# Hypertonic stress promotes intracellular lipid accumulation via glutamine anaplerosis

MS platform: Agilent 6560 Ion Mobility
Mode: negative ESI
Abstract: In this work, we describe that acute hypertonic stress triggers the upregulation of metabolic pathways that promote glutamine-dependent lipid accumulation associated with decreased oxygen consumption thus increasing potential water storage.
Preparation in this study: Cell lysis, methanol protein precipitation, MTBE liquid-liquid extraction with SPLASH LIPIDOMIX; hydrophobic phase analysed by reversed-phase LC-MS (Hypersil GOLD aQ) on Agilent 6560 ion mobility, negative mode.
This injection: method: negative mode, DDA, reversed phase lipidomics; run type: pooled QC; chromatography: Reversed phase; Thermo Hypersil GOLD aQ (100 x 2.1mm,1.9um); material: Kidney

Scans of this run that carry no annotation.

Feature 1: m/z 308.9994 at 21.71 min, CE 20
strong (>30%): 268.983 276.788
medium (5-30%): 109.006 114.095 116.131 126.937 127.063 143.876 144.958 153.163 157.129 176.858 181.071 197.088 219.813 223.909 230.776 238.285 245.148 260.144 274.842 306.111

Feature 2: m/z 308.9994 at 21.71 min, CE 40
strong (>30%): 165.102
medium (5-30%): 160.208 165.000 165.049 195.038 198.805 215.045 216.025 232.295 244.811 259.008 259.164 274.266 280.799
weak (<5%): 102.074 121.095 125.995 158.899 181.901 196.157 255.100 277.328

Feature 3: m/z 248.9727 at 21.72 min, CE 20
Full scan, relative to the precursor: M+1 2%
strong (>30%): 248.973
medium (5-30%): 188.993
weak (<5%): 160.953 189.054

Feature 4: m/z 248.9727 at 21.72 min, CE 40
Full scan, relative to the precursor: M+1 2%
strong (>30%): 156.424 211.927 227.335

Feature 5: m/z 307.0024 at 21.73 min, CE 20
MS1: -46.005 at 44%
strong (>30%): 101.001 108.988 156.990 172.923 246.984
medium (5-30%): 120.908 150.035 169.892 172.951 173.998 199.056 205.024 211.001 269.302 269.714 272.226
weak (<5%): 156.811 163.035 191.178 192.148 199.919 235.250

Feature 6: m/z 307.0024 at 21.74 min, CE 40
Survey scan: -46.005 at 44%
strong (>30%): 132.990 190.991 216.989 234.817
medium (5-30%): 136.060 207.004 219.015 223.067 272.972
weak (<5%): 186.862 212.033 220.208 221.192 275.309 279.147 289.872

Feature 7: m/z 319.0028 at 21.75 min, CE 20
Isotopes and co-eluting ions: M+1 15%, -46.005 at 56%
strong (>30%): 108.992 126.999 175.017 186.992 211.138 214.990 228.986 239.009 255.004 278.984 298.986
medium (5-30%): 109.006 205.029 219.254 223.229 226.942 230.919 252.989 259.007 277.233 278.044 299.168

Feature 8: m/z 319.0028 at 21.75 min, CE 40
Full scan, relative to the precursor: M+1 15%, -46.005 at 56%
strong (>30%): 104.996 116.996 132.989 140.993 144.986 154.989 230.997
medium (5-30%): 119.023 139.170 178.991 179.999 185.051 210.132 252.314 260.737 274.064
weak (<5%): 124.906 149.979 193.038 237.276 238.858 315.983

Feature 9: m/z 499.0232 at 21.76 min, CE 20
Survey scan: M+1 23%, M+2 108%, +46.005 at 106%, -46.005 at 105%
strong (>30%): 134.087 149.001 159.009 230.988 260.969 279.026 292.982 297.239 334.987 348.014 350.981 355.003 356.971 365.004 373.979 399.000 415.017 439.011 453.243
medium (5-30%): 167.179 310.992 372.983

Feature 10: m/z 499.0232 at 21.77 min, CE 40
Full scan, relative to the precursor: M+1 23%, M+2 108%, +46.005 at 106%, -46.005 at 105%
strong (>30%): 142.995 164.993 210.992 214.990 232.989 263.013 264.982 266.994 275.293 287.013 290.998 291.028 314.985 333.984 334.987 354.989 359.010 398.985 452.732
medium (5-30%): 275.009 346.972 440.381

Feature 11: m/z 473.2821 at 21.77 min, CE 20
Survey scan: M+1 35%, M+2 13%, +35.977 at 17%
strong (>30%): 473.283
medium (5-30%): 143.069 204.986 230.987 244.982 269.035 278.980 285.043 310.017 318.982 321.987 328.973 344.975 348.987 373.227 393.982 427.268 429.316
weak (<5%): 243.125 301.006 314.032 428.995

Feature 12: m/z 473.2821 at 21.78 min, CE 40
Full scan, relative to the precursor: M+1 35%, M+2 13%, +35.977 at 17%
strong (>30%): 121.065 205.156 234.020 263.001 274.992 301.978 353.023 457.251 473.287
medium (5-30%): 113.011 116.893 177.001 190.986 240.880 278.987 280.024 326.338 328.985 365.846 447.099
weak (<5%): 298.278 329.069

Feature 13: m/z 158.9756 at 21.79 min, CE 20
strong (>30%): 103.102 106.975 120.007 132.997 134.997 145.030 146.162 149.009
medium (5-30%): 133.037

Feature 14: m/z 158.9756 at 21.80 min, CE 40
strong (>30%): 102.891 102.909 103.059 118.137 123.978 126.099 134.888 135.159 148.996

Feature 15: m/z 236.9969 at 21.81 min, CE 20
strong (>30%): 108.021 169.118 205.210 217.007
medium (5-30%): 143.077 166.993 169.162 176.994 181.039 193.933 224.143 226.764
weak (<5%): 118.943 144.031 152.922 167.043 171.940 183.093 189.032 216.977 218.079 219.031

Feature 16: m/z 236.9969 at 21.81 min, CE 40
strong (>30%): 110.913 135.044 154.050 173.851 192.194 209.182 223.946
medium (5-30%): 103.877 129.916 156.063 165.908 168.074 175.819 175.906 175.980 178.861 190.108 192.797 204.248 204.967 219.854 219.896

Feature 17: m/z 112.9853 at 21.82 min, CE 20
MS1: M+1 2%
strong (>30%): 100.863 104.267

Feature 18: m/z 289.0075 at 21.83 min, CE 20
strong (>30%): 132.984 155.014 201.003 228.989 248.994
medium (5-30%): 152.058 165.922 179.149 198.188 198.824 229.748 260.885
weak (<5%): 110.883 133.853 196.849 202.820 223.067 229.027 230.016 231.776 238.073 273.156

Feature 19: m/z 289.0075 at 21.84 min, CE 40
strong (>30%): 152.994 193.005 240.991
medium (5-30%): 157.038 209.841 225.019 243.241 281.773
weak (<5%): 111.885 142.944 163.099 165.917 173.001 175.915 190.808 190.909 218.177 220.773 239.993 261.993 262.099 263.237

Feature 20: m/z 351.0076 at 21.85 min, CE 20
strong (>30%): 153.088 154.995 188.984 216.984 242.960 242.985 246.997 248.990 265.047 267.000 351.007
medium (5-30%): 102.039 151.943 218.272 219.175 222.979 227.068 263.016 267.048 280.133 332.300 335.107

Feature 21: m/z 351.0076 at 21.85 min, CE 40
strong (>30%): 140.994 154.990 168.990 169.006 178.988 237.743
medium (5-30%): 114.928 130.068 177.867 203.048 208.153 233.071 239.181 263.821 291.882 303.920 311.856 312.814 326.727 333.708 335.852 341.984

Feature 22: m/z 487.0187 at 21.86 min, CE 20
strong (>30%): 156.992 208.002 233.043 234.004 281.976 302.979 322.993 342.995 355.287 359.015 362.988
medium (5-30%): 123.081 128.994 140.977 151.168 199.001 206.995 244.985 270.193 315.663 316.979 340.986

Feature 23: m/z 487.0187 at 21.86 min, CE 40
strong (>30%): 139.017 178.981 181.090 242.982 302.987 316.979 378.754
medium (5-30%): 228.989 257.003 276.991 278.983 295.003 303.980 306.977 313.984 316.000 322.993 340.002 359.004 404.151 409.004 449.230

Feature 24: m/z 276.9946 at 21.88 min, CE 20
strong (>30%): 152.996 161.983 165.058 166.995 168.987 207.027 236.992
medium (5-30%): 110.945 147.929 153.034 189.959 195.043 209.872 213.046 218.049 259.069 267.940
weak (<5%): 110.024 152.162 161.054 165.095 266.735

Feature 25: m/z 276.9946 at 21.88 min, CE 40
strong (>30%): 117.136 131.144 206.816
medium (5-30%): 132.889 136.947 137.155 146.949 169.800 170.221 180.959 185.884 192.016 192.806 215.923 218.085 230.755 232.931 235.784 242.228 244.903 245.731 257.242

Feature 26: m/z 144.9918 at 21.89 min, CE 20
strong (>30%): 114.898 120.045 128.060 140.176

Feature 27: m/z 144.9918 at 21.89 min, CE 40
strong (>30%): 135.000
medium (5-30%): 116.946 141.968
weak (<5%): 131.944

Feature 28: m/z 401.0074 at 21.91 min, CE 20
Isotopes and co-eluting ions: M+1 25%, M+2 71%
strong (>30%): 132.987 170.986 187.015 197.000 228.988 234.984 237.012 264.991 272.991 276.992 296.995 341.006 381.001
medium (5-30%): 122.956 215.265 237.276 244.980 248.995 256.989 262.995 266.984 397.866

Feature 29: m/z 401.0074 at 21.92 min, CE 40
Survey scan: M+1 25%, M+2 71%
strong (>30%): 108.990 116.998 140.995 164.997 170.994 178.989 202.993 203.013 228.992 241.958
medium (5-30%): 190.995 192.985 203.042 226.994 265.810 287.232 292.239 292.987 311.113 340.982 365.987
weak (<5%): 202.924

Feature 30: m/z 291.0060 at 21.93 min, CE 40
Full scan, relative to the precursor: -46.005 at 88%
strong (>30%): 117.074 202.994
medium (5-30%): 106.021 117.025 152.025 158.873 169.030 188.009 191.981 213.844 262.950 284.235
weak (<5%): 115.892 121.862 128.005 155.959 172.123 233.032 235.144 253.885 272.088

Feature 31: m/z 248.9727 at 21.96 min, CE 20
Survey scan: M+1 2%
strong (>30%): 248.975
medium (5-30%): 100.026 228.990
weak (<5%): 129.042 135.835 202.993

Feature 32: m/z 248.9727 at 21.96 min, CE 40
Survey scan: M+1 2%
strong (>30%): 111.007 116.993
weak (<5%): 117.025 121.900 164.148

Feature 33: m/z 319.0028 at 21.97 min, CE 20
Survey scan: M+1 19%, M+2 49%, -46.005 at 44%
strong (>30%): 194.986 204.989 250.991 298.982
medium (5-30%): 127.860 182.986 190.978 205.169 211.001 232.984 248.977 259.003 261.177 262.059
weak (<5%): 104.932 111.121 112.010 140.972 141.182 154.858 269.297 299.678

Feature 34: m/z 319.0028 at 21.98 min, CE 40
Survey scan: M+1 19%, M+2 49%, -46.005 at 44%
strong (>30%): 116.995 237.940
medium (5-30%): 103.856 144.991 164.064 246.273
weak (<5%): 101.068 116.968 125.835 129.010 129.872 155.916 172.211 219.107 228.238 234.281 237.999 243.124 253.127 291.925 306.062

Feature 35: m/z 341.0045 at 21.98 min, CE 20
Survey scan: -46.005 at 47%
strong (>30%): 118.994 168.986 183.010 192.987 193.127 197.001 216.984 229.984 236.995 241.005 257.002 323.262
medium (5-30%): 161.831 220.984 222.782 241.023 258.957 270.254 280.987 285.979 297.241 309.142

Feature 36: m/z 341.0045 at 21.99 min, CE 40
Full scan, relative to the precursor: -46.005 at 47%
strong (>30%): 166.990 184.987 212.999 216.986
medium (5-30%): 188.009 204.258 213.017 213.072 218.238 223.972 224.248 231.913 240.058 290.097 298.837 302.206 302.334 314.723 326.702
weak (<5%): 191.962 235.021 319.708

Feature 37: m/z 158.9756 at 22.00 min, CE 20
strong (>30%): 115.118 117.123 123.131 124.164 128.967 150.191
medium (5-30%): 106.025 128.166 128.836

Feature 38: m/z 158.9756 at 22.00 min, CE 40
strong (>30%): 100.061 105.416 109.202 110.956 112.293 115.207 117.967 120.797 124.513 134.187 155.616
medium (5-30%): 107.606 114.470 128.176 142.260 151.442

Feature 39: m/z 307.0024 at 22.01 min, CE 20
strong (>30%): 190.985 216.989 231.115 246.994
medium (5-30%): 115.006 115.877 178.995 185.837 204.890 211.133 239.014 275.742 288.713 291.034 300.227 302.781
weak (<5%): 116.113 152.046 193.019 198.815 240.812 252.262

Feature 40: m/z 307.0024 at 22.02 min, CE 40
strong (>30%): 139.002 190.988 211.252
medium (5-30%): 112.063 112.117 113.050 129.069 147.152 156.977 166.038 176.082 218.799 220.267 226.089 236.099 266.298 267.878 284.130 285.984 293.238 296.857 298.915

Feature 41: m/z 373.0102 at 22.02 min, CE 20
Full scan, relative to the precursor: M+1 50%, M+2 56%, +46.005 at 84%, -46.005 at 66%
strong (>30%): 140.997 173.004 199.002 213.022 225.017 266.985 306.978 312.995 332.999 338.334 357.103
medium (5-30%): 144.181 179.233 197.141 229.021 237.201 264.717 267.019 296.276 317.660 332.959 336.924

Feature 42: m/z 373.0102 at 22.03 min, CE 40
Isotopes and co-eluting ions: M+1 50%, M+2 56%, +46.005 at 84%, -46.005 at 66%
strong (>30%): 197.001 201.014 228.993 264.995 283.988
medium (5-30%): 103.941 178.113 183.220 203.955 207.006 217.233 229.063 240.112 248.283 275.944 280.107 313.990 334.299
weak (<5%): 205.847 249.001 313.920 370.878

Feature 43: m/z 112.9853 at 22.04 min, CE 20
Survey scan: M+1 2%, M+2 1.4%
strong (>30%): 101.616 107.692

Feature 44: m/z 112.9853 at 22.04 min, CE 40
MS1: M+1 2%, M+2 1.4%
strong (>30%): 101.948

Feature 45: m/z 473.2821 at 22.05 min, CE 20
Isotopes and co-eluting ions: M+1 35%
strong (>30%): 473.281
medium (5-30%): 113.059 130.991 159.005 179.792 180.992 205.160 211.041 223.134 257.002 259.990 264.979 293.999 308.996 325.023 328.982 344.997 348.989 374.040 412.996 428.011 432.987

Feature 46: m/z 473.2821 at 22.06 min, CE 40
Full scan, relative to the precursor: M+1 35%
strong (>30%): 128.994 205.158 326.000 457.250 473.281
medium (5-30%): 143.072 147.008 171.137 190.991 197.166 220.999 252.979 267.113 282.012 328.976 332.979
weak (<5%): 118.962 143.099 196.995 307.341 383.722 460.367

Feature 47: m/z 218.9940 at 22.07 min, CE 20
strong (>30%): 178.992 195.057 198.981
medium (5-30%): 103.067 118.977 135.006 159.855 181.844 182.201 192.146 216.932
weak (<5%): 108.857 114.143 117.043 120.140 127.095 142.902 160.935 179.040 209.927 210.026 215.157

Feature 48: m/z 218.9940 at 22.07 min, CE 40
strong (>30%): 128.991 178.990
medium (5-30%): 104.995 121.912 141.977 149.026 170.940 176.109 185.933 186.126 196.074 200.224 216.946
weak (<5%): 115.145 137.999 142.097 150.864 169.940 171.180 171.822 181.886 208.117

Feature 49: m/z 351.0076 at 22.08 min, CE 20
strong (>30%): 173.003 176.996 204.975 223.001 241.006 246.997 264.989 283.077 290.975 331.009
medium (5-30%): 117.040 171.085 246.052 250.991 253.719 284.212 291.022 298.032 311.371 326.112 331.211 335.674

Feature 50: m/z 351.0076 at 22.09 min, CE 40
strong (>30%): 121.078 140.997 171.004 202.004 216.991 219.985 240.989 252.738 290.981
medium (5-30%): 111.005 116.995 136.960 142.047 171.948 177.158 210.159 252.791 275.038 290.304 291.000 313.904
weak (<5%): 339.750

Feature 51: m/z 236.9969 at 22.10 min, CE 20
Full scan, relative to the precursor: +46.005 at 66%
strong (>30%): 216.982 217.993
medium (5-30%): 103.010 110.920 115.967 117.861 123.897 126.143 134.985 154.111 162.057 164.042 164.157 179.941 183.800 184.829 203.048 212.109 216.829 218.151 227.099 227.136

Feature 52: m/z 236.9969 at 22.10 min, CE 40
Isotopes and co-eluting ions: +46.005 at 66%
strong (>30%): 108.989 128.995 177.103
medium (5-30%): 106.007 111.125 127.954 135.067 135.115 139.100 141.944 142.931 142.969 154.927 169.949 178.879 187.890 193.014 196.966 209.056 210.260 229.142 230.131

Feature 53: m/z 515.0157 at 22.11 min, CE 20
strong (>30%): 112.984 167.035 180.985 215.164 252.989 283.035 286.998 297.247 351.009 363.007 383.986 392.979 414.983 435.004 456.051 474.976
medium (5-30%): 219.009 237.187 291.005 339.212 382.011 389.000

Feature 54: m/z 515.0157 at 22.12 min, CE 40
strong (>30%): 128.995 178.995 186.995 205.002 206.985 252.986 255.005 258.996 264.004 267.038 268.989 270.997 292.994 302.981 311.002 339.008 340.982 346.972 348.985 351.021 394.995 397.055

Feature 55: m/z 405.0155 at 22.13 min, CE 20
strong (>30%): 145.047 178.963 233.009 236.994 237.952 240.989 248.993 254.984 257.933 316.982 341.026 344.994 348.166 385.011
medium (5-30%): 202.993 278.990 280.957 281.006 288.986 364.365 364.990 365.368

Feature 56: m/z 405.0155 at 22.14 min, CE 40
strong (>30%): 144.810 211.013 236.009 240.990 252.000 280.986
medium (5-30%): 102.965 113.002 138.154 170.790 179.936 224.033 234.989 241.071 241.930 276.988 281.726 296.205 351.722 353.197 392.682 397.007

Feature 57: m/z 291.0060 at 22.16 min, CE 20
strong (>30%): 116.995 200.978 250.996
medium (5-30%): 101.051 104.093 105.082 108.853 122.950 131.175 139.141 142.960 144.950 161.111 171.149 175.980 184.985 190.017 202.993 206.815 245.083 256.307 286.773

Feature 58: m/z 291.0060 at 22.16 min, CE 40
strong (>30%): 116.993 200.984 245.883 285.116
medium (5-30%): 101.016 116.034 148.038 157.950 167.926 184.886 202.790 208.770 208.906 222.191 227.141 232.167 236.801 255.100 260.105 270.971 275.153 283.046

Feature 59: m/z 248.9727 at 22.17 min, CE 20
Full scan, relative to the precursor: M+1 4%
strong (>30%): 248.971
medium (5-30%): 199.001
weak (<5%): 141.075 199.035 221.756 227.965

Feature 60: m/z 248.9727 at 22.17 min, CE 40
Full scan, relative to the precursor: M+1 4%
strong (>30%): 116.994
medium (5-30%): 235.330 242.261
weak (<5%): 200.967

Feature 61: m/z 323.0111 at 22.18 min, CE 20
strong (>30%): 143.073 155.026 192.986 204.993 256.981 272.997 282.995
medium (5-30%): 103.912 135.004 166.078 199.026 210.256 210.997 214.780 222.999 226.991 255.133 262.941 273.043 277.031 303.174 306.026

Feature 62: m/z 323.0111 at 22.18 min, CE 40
strong (>30%): 108.990 116.997
medium (5-30%): 140.016 159.013 167.043 178.992 228.017 241.260 247.970 249.978 266.872 289.216 297.091
weak (<5%): 153.176 169.795 183.856 213.087 219.123 219.241 254.001 254.722 302.164

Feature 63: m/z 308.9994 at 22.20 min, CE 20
strong (>30%): 132.993 204.994 248.999
medium (5-30%): 136.943 184.205 196.196 216.989 236.863 250.958 273.990
weak (<5%): 133.178 182.229 191.813 195.111 209.781 219.879 241.184 249.056 270.036 272.782 276.331 289.807
